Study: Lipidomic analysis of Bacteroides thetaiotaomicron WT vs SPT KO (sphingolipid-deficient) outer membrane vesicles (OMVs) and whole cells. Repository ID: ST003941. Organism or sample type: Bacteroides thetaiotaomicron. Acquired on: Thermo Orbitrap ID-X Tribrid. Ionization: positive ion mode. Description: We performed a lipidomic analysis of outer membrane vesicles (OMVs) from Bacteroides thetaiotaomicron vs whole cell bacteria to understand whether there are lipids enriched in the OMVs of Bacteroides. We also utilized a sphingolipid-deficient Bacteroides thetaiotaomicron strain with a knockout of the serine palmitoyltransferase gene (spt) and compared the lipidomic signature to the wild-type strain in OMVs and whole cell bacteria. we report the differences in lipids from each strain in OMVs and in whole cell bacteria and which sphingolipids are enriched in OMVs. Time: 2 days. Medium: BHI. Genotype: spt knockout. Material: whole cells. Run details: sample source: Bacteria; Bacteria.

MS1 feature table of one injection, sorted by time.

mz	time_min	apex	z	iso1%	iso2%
832.744	13.37	6.2e4	-	-	-
681.804	13.37	5.0e4	-	-	-
662.788	13.38	1.1e5	-	-	-
796.770	13.38	1.0e5	-	-	-
974.682	13.38	5.6e4	-	-	-
427.282	13.38	5.1e4	-	-	-
700.783	13.38	4.7e4	-	-	-
276.946	13.38	4.3e4	-	-	-
576.869	13.39	1.6e5	-	-	-
756.755	13.39	7.3e4	-	-	-
742.771	13.39	5.7e4	-	-	-
752.759	13.39	5.4e4	-	-	-
721.775	13.39	5.3e4	-	-	-
426.856	13.39	5.2e4	-	-	-
694.785	13.39	5.1e4	-	-	-
640.816	13.39	4.9e4	-	-	-
672.829	13.39	4.7e4	-	-	-
297.924	13.39	8.9e4	-	-	-
1006.699	13.39	7.4e4	-	-	-
672.805	13.39	6.0e4	-	-	-
436.905	13.39	4.2e4	-	-	-
675.787	13.40	1.1e5	-	-	-
647.811	13.40	6.4e4	-	-	-
604.817	13.41	8.7e4	-	-	-
648.801	13.41	7.1e4	-	-	-
1089.665	13.41	6.6e4	-	-	-
749.768	13.41	5.4e4	-	-	-
273.955	13.41	5.0e4	-	-	-
498.859	13.41	5.5e4	-	-	-
750.738	13.41	4.2e4	-	-	-
324.952	13.42	2.3e5	-	-	-
457.272	13.42	1.8e5	1	38	-
730.775	13.42	8.5e4	-	-	-
804.769	13.42	6.9e4	-	-	-
798.763	13.42	6.3e4	-	-	-
460.927	13.42	6.1e4	-	-	-
598.884	13.42	5.8e4	-	-	-
777.768	13.42	5.2e4	-	-	-
734.775	13.42	4.8e4	-	-	-
785.764	13.42	4.7e4	-	-	-
